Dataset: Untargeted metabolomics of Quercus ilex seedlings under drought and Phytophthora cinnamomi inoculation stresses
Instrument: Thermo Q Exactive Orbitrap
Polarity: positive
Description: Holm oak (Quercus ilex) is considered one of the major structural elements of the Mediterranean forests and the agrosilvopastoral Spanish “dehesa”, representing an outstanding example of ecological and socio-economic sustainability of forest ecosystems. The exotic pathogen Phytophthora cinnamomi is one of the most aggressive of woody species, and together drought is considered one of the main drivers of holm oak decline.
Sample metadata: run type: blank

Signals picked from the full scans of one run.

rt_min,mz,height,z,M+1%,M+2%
0.52,118.9788,1.0e7,1,2,-
0.52,136.9893,6.4e6,1,2,-
0.54,145.9896,2.6e6,-,-,-
0.55,177.9919,7.8e6,1,4,-
0.56,159.0128,6.3e6,-,-,-
0.58,98.9840,3.2e7,-,-,-
0.66,181.9868,9.4e6,-,-,-
0.66,167.9712,4.5e6,-,-,-
0.66,136.9529,3.6e6,-,-,-
0.79,182.9846,2.2e6,-,-,-
1.27,111.0230,2.7e6,-,-,-
2.95,149.0119,3.0e6,-,-,-
3.10,163.9763,4.8e7,-,-,-
3.10,161.9810,3.1e6,-,-,-
3.16,149.0119,4.4e6,-,-,-
3.25,98.9840,2.0e7,-,-,-
3.38,98.9840,2.0e7,-,-,-
3.45,98.9840,1.9e7,-,-,-
3.50,291.0859,5.1e6,1,16,-
3.50,98.9840,1.9e7,-,-,-
3.57,98.9840,2.0e7,-,-,-
3.58,116.9857,1.2e7,-,-,-
3.67,116.9857,1.3e7,-,-,-
3.71,98.9840,1.9e7,-,-,-
3.75,98.9840,1.9e7,-,-,-
3.76,116.9857,1.3e7,-,-,-
3.82,98.9840,1.8e7,-,-,-
3.86,98.9840,1.8e7,-,-,-
3.88,116.9857,1.4e7,-,-,-
3.93,98.9840,1.9e7,-,-,-
3.94,116.9857,1.5e7,-,-,-
3.97,98.9841,1.8e7,-,-,-
3.98,116.9857,1.5e7,-,-,-
4.04,98.9841,1.7e7,-,-,-
4.07,98.9840,1.8e7,-,-,-
4.10,98.9840,1.7e7,-,-,-
4.11,116.9857,1.6e7,-,-,-
4.18,116.9857,1.6e7,-,-,-
4.19,98.9840,1.7e7,-,-,-
4.23,116.9857,1.7e7,-,-,-
4.27,98.9840,1.8e7,-,-,-
4.27,116.9857,1.7e7,-,-,-
4.28,173.0285,1.0e7,-,-,-
4.36,116.9857,1.8e7,-,-,-
4.43,116.9857,1.9e7,-,-,-
4.43,136.9894,9.5e6,-,-,-
4.45,98.9841,1.6e7,-,-,-
4.48,116.9857,1.9e7,-,-,-
4.50,116.9857,1.9e7,-,-,-
4.50,98.9840,1.7e7,-,-,-
4.51,98.9840,1.6e7,-,-,-
4.53,98.9840,1.6e7,-,-,-
4.58,98.9841,1.6e7,-,-,-
4.64,116.9857,2.0e7,-,-,-
4.66,388.2535,2.5e6,1,16,-
4.69,116.9857,2.1e7,-,-,-
4.73,98.9841,1.6e7,-,-,-
4.82,116.9857,2.2e7,-,-,-
4.84,98.9841,1.5e7,-,-,-
4.90,84.9595,4.3e6,-,-,-
4.95,116.9857,2.3e7,-,-,-
5.10,163.9764,4.0e7,-,-,-
5.17,116.9857,2.5e7,-,-,-
5.21,116.9857,2.5e7,-,-,-
5.23,116.9857,2.5e7,-,-,-
5.33,116.9857,2.6e7,-,-,-
5.37,196.0028,2.1e7,-,-,-
5.40,116.9857,2.7e7,-,-,-
5.47,116.9857,2.8e7,-,-,-
5.49,116.9857,2.9e7,-,-,-
5.49,84.9595,5.3e6,-,-,-
5.51,98.9841,1.4e7,-,-,-
5.62,84.9595,5.6e6,-,-,-
5.67,116.9857,3.0e7,-,-,-
5.72,116.9857,3.0e7,-,-,-
5.72,84.9595,5.7e6,-,-,-
5.87,116.9857,3.2e7,-,-,-
5.93,116.9857,3.2e7,-,-,-
5.97,116.9857,3.3e7,-,-,-
5.97,84.9595,5.8e6,-,-,-
6.02,116.9857,3.3e7,-,-,-
6.07,84.9595,6.4e6,-,-,-
6.08,116.9857,3.5e7,-,-,-
6.15,116.9857,3.4e7,-,-,-
6.20,116.9857,3.6e7,-,-,-
6.31,84.9595,6.4e6,-,-,-
6.32,116.9857,3.6e7,-,-,-
6.38,116.9857,3.6e7,-,-,-
6.40,84.9595,6.4e6,-,-,-
6.47,116.9857,3.8e7,-,-,-
6.50,116.9857,3.9e7,-,-,-
6.50,84.9595,6.8e6,-,-,-
6.62,116.9857,4.0e7,-,-,-
6.70,134.9963,8.7e6,-,-,-
6.74,116.9857,4.0e7,-,-,-
6.77,116.9857,4.1e7,-,-,-
6.79,163.9764,2.7e7,-,-,-
6.81,134.9963,8.7e6,-,-,-
6.82,116.9857,4.2e7,-,-,-
6.84,236.1673,4.3e6,-,-,-
6.84,84.9595,7.5e6,-,-,-
6.86,116.9857,4.2e7,-,-,-
6.90,116.9857,4.3e7,-,-,-
6.96,116.9857,4.3e7,-,-,-
6.96,84.9595,7.3e6,-,-,-
7.02,84.9595,7.7e6,-,-,-
7.02,116.9857,4.4e7,-,-,-
7.10,84.9595,7.4e6,-,-,-
7.12,163.9764,2.4e7,-,-,-
7.13,116.9857,4.5e7,-,-,-
7.13,134.9963,9.1e6,-,-,-
7.15,84.9595,7.2e6,-,-,-
7.16,116.9857,4.4e7,-,-,-
7.18,134.9963,9.0e6,-,-,-
7.20,84.9595,8.0e6,-,-,-
7.20,116.9857,4.6e7,-,-,-
7.25,84.9595,7.8e6,-,-,-
7.26,116.9857,4.6e7,-,-,-
7.28,241.1406,2.3e6,1,12,-
7.30,116.9857,4.9e7,-,-,-
7.30,84.9595,8.5e6,-,-,-
7.30,125.9861,6.8e6,-,-,-
7.30,134.9963,9.2e6,-,-,-
7.37,134.9963,9.4e6,-,-,-
7.38,84.9595,7.7e6,-,-,-
7.40,134.9963,9.2e6,-,-,-
7.41,116.9857,4.9e7,-,-,-
7.41,213.1457,2.5e6,1,12,-
7.43,134.9963,9.2e6,-,-,-
7.47,116.9857,4.8e7,-,-,-
7.50,134.9963,9.1e6,-,-,-
7.51,116.9857,4.9e7,-,-,-
7.52,84.9595,8.7e6,-,-,-
7.53,125.9861,7.4e6,-,-,-
7.54,245.0781,3.1e6,1,14,-
7.57,125.9860,7.6e6,-,-,-
7.58,134.9962,9.3e6,-,-,-
7.58,116.9857,5.1e7,-,-,-
7.60,134.9962,9.4e6,-,-,-
7.61,125.9860,8.1e6,-,-,-
7.62,116.9857,5.2e7,-,-,-
7.62,84.9595,9.0e6,-,-,-
7.65,116.9857,5.2e7,-,-,-
7.66,84.9595,8.6e6,-,-,-
7.67,134.9962,9.3e6,-,-,-
7.67,125.9860,8.1e6,-,-,-
7.68,158.1537,1.0e7,1,9,-
7.68,84.9595,9.1e6,-,-,-
7.68,180.1355,3.1e6,1,10,-
7.72,125.9860,8.2e6,-,-,-
7.72,134.9962,9.4e6,-,-,-
7.74,134.9962,9.4e6,-,-,-
7.76,116.9857,5.4e7,-,-,-
7.76,125.9860,8.2e6,-,-,-
7.79,116.9857,5.2e7,-,-,-
7.79,125.9860,7.9e6,-,-,-
7.81,134.9962,9.8e6,-,-,-
7.81,125.9860,8.7e6,-,-,-
7.86,116.9857,5.6e7,-,-,-
7.86,134.9962,9.5e6,-,-,-
7.89,116.9857,5.6e7,-,-,-
7.89,134.9962,9.8e6,-,-,-
7.89,84.9595,9.4e6,-,-,-
7.93,125.9860,8.7e6,-,-,-
7.94,116.9857,5.5e7,-,-,-
7.94,282.2036,2.3e6,1,17,-
7.95,125.9860,8.6e6,-,-,-
7.98,116.9857,5.7e7,-,-,-
7.98,84.9595,9.2e6,-,-,-
8.01,84.9595,8.9e6,-,-,-
8.01,125.9861,8.4e6,-,-,-
8.04,125.9861,8.4e6,-,-,-
8.05,134.9963,1.0e7,-,-,-
8.05,239.1250,3.0e6,1,12,4
8.08,116.9857,5.9e7,-,-,-
8.12,125.9861,8.6e6,-,-,-
8.16,84.9595,9.9e6,-,-,-
8.17,125.9861,8.4e6,-,-,-
8.18,134.9963,1.0e7,-,-,-
8.19,116.9857,6.3e7,-,-,-
8.22,125.9861,8.9e6,-,-,-
8.25,116.9857,5.9e7,-,-,-
8.26,134.9963,1.0e7,-,-,-
8.28,116.9857,6.4e7,-,-,-
8.29,134.9963,1.0e7,-,-,-
8.35,134.9962,1.0e7,-,-,-
8.39,134.9962,1.0e7,-,-,-
8.40,84.9595,1.0e7,-,-,-
8.40,125.9860,8.7e6,-,-,-
8.44,134.9962,1.1e7,-,-,-
8.44,249.1093,4.3e6,1,12,-
8.44,116.9857,6.5e7,-,-,-
8.44,125.9861,9.0e6,-,-,-
8.45,317.1719,7.8e6,1,17,-
8.45,277.1794,4.2e6,1,21,-
8.52,245.1145,1.0e7,1,13,-
8.53,105.0333,3.8e6,1,8,-
8.54,116.9857,7.1e7,-,-,-
8.54,84.9595,1.2e7,-,-,-
8.55,134.9962,1.0e7,-,-,-
8.61,84.9595,1.0e7,-,-,-
8.61,253.1406,6.3e6,1,13,-
8.61,231.1587,2.7e6,1,14,-
8.63,239.1614,7.3e6,1,13,-
8.63,84.9595,1.0e7,1,1,-
8.66,134.9962,1.1e7,-,-,-
8.67,116.9857,6.8e7,-,-,-
8.69,134.9962,1.1e7,-,-,-
8.71,116.9857,7.2e7,-,-,-
8.71,125.9860,8.5e6,-,-,-
8.73,134.9962,1.1e7,-,-,-
8.74,116.9857,7.2e7,-,-,-
8.74,84.9595,1.1e7,-,-,-
8.78,116.9857,7.9e7,-,-,-
8.79,214.2525,3.2e6,1,17,-
8.84,116.9857,7.5e7,-,-,-
8.84,84.9595,1.3e7,-,-,-
8.86,200.2370,6.2e6,1,14,-
8.90,116.9857,7.5e7,-,-,-
8.90,134.9962,1.2e7,-,-,-
8.91,230.2474,5.7e6,1,15,-
8.92,116.9857,7.3e7,-,-,-
8.93,134.9962,1.1e7,-,-,-
8.96,359.2397,7.0e6,1,16,2
8.97,354.2844,8.1e6,1,19,3
9.00,134.9962,1.1e7,-,-,-
9.01,84.9595,1.1e7,1,1,-
9.03,125.9860,8.1e6,-,-,-
9.12,116.9857,8.2e7,-,-,-
9.12,84.9595,1.3e7,-,-,-
9.12,235.1690,3.5e6,1,15,-
9.13,304.2994,7.6e6,1,22,-
9.17,125.9860,8.6e6,-,-,-
9.20,116.9857,8.5e7,-,-,-
9.20,134.9962,1.2e7,-,-,-
9.24,84.9595,1.3e7,-,-,-
9.27,116.9857,8.7e7,-,-,-
9.27,84.9595,1.4e7,-,-,-
9.27,267.1563,3.3e6,1,14,-
9.30,84.9595,1.2e7,-,-,-
9.34,162.9914,2.9e6,-,-,-
9.36,116.9857,9.1e7,-,-,-
9.36,84.9595,1.4e7,-,-,-
9.41,116.9857,8.6e7,-,-,-
9.41,84.9595,1.3e7,-,-,-
9.44,134.9962,1.3e7,-,-,-
9.45,125.9860,8.6e6,-,-,-
9.45,116.9857,9.1e7,-,-,-
9.45,84.9595,1.5e7,-,-,-
9.46,335.1250,7.6e7,1,21,3
9.46,313.1431,3.1e7,1,21,2
9.46,351.0988,1.0e7,1,20,6
9.46,647.2606,2.9e6,1,36,9
9.46,91.0540,2.5e6,-,-,-
9.47,162.9912,2.8e6,-,-,-
9.48,125.9860,8.3e6,-,-,-
9.49,84.9594,1.4e7,-,-,-
9.49,281.1720,4.0e6,1,17,-
9.49,613.2762,3.9e6,1,40,8
9.50,310.2005,4.3e6,1,18,-
9.50,324.2162,3.2e6,1,20,-
9.50,121.0281,2.6e6,-,-,-
9.50,279.1588,2.5e8,1,18,2
9.50,149.0231,1.1e8,1,8,1
9.50,579.2919,4.6e7,1,35,8
9.50,205.0857,4.4e7,1,13,-
9.50,163.0387,3.4e7,1,10,-
9.50,181.0492,3.4e7,1,9,-
9.50,363.1107,7.7e6,1,18,-
9.50,347.1959,4.0e6,1,20,-
9.50,395.1371,3.5e6,1,20,-
9.50,79.0752,3.0e6,-,-,-
9.51,301.1406,4.9e8,1,17,2
9.51,317.1144,1.3e7,1,17,6
9.51,338.2318,5.6e6,1,22,-
9.51,369.1277,3.5e6,1,18,-
9.51,310.2347,2.9e6,1,17,-
9.51,116.9857,8.6e7,-,-,-
9.53,116.9857,9.2e7,-,-,-
9.54,228.2682,2.9e6,1,16,-
9.55,84.9595,1.4e7,-,-,-
9.56,149.0230,1.9e7,-,-,-
9.57,258.2787,3.8e6,1,20,-
9.57,383.2032,3.3e6,1,19,-
9.59,116.9857,9.2e7,-,-,-
9.60,200.2006,7.0e6,1,15,-
9.60,222.1824,5.3e6,1,15,-
9.63,84.9595,1.5e7,-,-,-
9.63,162.9913,2.6e6,-,-,-
9.69,116.9857,9.6e7,-,-,-
9.69,332.3306,6.6e6,1,22,-
9.73,311.1613,2.4e6,1,19,10
9.74,295.1877,5.9e7,1,16,1
9.74,273.2056,2.0e7,1,16,1
9.74,290.2321,4.5e6,1,15,-
9.74,162.9913,3.0e6,-,-,-
9.76,125.9860,8.9e6,-,-,-
9.76,269.2082,2.3e6,1,16,-
9.77,224.0558,3.2e6,1,12,-
9.77,84.9595,1.6e7,1,1,-
9.79,116.9857,9.9e7,-,-,-
9.79,84.9595,1.5e7,-,-,-
9.79,162.9913,2.6e6,-,-,-
9.79,309.2031,1.3e7,1,18,-
9.79,199.1689,2.5e6,1,14,-
9.81,313.2344,2.3e6,1,18,-
9.82,315.1561,4.4e6,1,21,-
9.84,116.9857,1.0e8,-,-,-
9.85,269.2082,2.7e6,1,16,-
9.87,162.9913,2.6e6,-,-,-
9.88,425.2138,4.7e6,1,22,-
9.89,116.9857,1.0e8,-,-,-
9.89,162.9913,2.8e6,-,-,-
9.92,162.9910,2.6e6,-,-,-
9.93,116.9857,1.0e8,-,-,-
9.94,284.3307,3.0e6,1,21,-
9.95,162.9912,2.8e6,-,-,-
9.95,134.9962,1.4e7,-,-,-
9.98,397.2917,4.9e6,1,24,-
9.99,116.9857,1.0e8,-,-,-
9.99,84.9595,1.5e7,1,1,-
9.99,591.2706,6.0e6,1,41,11
10.02,84.9595,1.5e7,-,-,-
10.04,116.9857,1.0e8,-,-,-
10.06,305.2446,3.4e6,-,-,-
10.08,402.3571,1.1e7,1,27,-
10.10,84.9595,1.5e7,-,-,-
10.11,360.3620,4.1e7,1,28,3
10.12,321.2394,2.8e6,1,17,-
10.15,84.9595,1.7e7,-,-,-
10.17,116.9857,1.1e8,-,-,-
10.17,134.9962,1.4e7,-,-,-
10.17,125.9860,9.8e6,-,-,-
10.19,323.2551,4.9e6,1,19,-
10.19,283.2627,3.5e6,1,19,-
10.21,125.9860,1.0e7,-,-,-
10.21,90.9764,8.5e6,-,-,-
10.21,250.2136,2.7e6,1,15,-
10.22,228.2318,2.2e6,1,15,-
10.23,134.9962,1.4e7,-,-,-
10.25,297.2396,2.9e6,1,20,-
10.26,116.9857,1.1e8,-,-,-
10.26,90.9764,8.6e6,-,-,-
10.27,84.9595,1.7e7,-,-,-
10.27,116.9857,1.1e8,-,-,-
10.27,341.2657,7.1e6,1,17,-
10.28,385.2917,7.4e6,1,20,-
10.29,429.3179,7.9e6,1,27,4
10.30,473.3440,4.8e6,1,28,-
10.30,517.3703,2.9e6,-,-,-
10.30,512.4149,2.9e6,1,27,-
10.30,468.3887,2.8e6,1,31,-
10.31,312.3619,4.6e6,1,20,-
10.33,116.9857,1.2e8,-,-,-
10.33,84.9595,1.7e7,-,-,-
10.34,125.9860,9.8e6,-,-,-
10.35,333.2394,3.5e6,1,20,-
10.35,313.1769,4.3e6,1,18,-
10.36,325.2345,1.1e7,1,19,-
10.38,253.2134,5.8e6,1,14,-
10.38,270.3151,4.6e6,1,19,-
10.38,425.2867,2.5e6,1,24,-
10.38,367.2812,2.9e6,-,-,-
10.39,376.3180,2.9e6,1,24,-
10.40,374.3023,4.0e6,1,23,-
10.40,116.9857,1.2e8,-,-,-
10.40,297.2396,2.0e7,1,17,-
10.40,84.9595,1.7e7,-,-,-
10.40,430.3883,5.0e6,1,33,-
10.40,275.2576,2.8e6,1,16,-
10.41,337.2343,1.6e7,1,20,-
10.41,315.2525,4.0e6,1,19,-
10.41,335.2551,3.3e6,1,19,-
10.41,388.3934,1.2e8,1,29,4
10.41,341.2657,1.4e7,1,19,-
10.41,336.3102,2.3e6,1,21,-
10.42,385.2917,8.3e6,1,22,-
10.42,429.3178,5.5e6,1,23,-
10.42,473.3440,2.7e6,1,27,-
10.43,87.0803,2.9e7,-,-,-
10.43,125.9860,9.5e6,-,-,-
10.44,116.9857,1.2e8,-,-,-
10.44,357.2030,3.9e6,1,28,-
10.45,125.9860,1.0e7,-,-,-
10.46,116.9857,1.1e8,-,-,-
10.47,84.9594,1.7e7,-,-,-
10.48,134.9962,1.5e7,-,-,-
10.48,90.9764,1.0e7,-,-,-
10.48,311.2551,7.7e6,1,19,-
10.49,355.2812,1.7e7,1,21,2
10.50,399.3074,1.9e7,1,22,3
10.50,394.3519,5.0e6,1,24,-
10.50,351.2499,4.4e6,1,21,-
10.50,531.3858,4.3e6,1,32,-
10.50,350.3258,2.6e6,1,19,-
10.50,443.3334,1.7e7,1,26,5
10.50,487.3596,8.7e6,1,28,5
10.50,482.4042,4.7e6,1,29,-
10.50,438.3781,4.2e6,1,25,-
10.50,339.2500,4.1e6,1,20,-
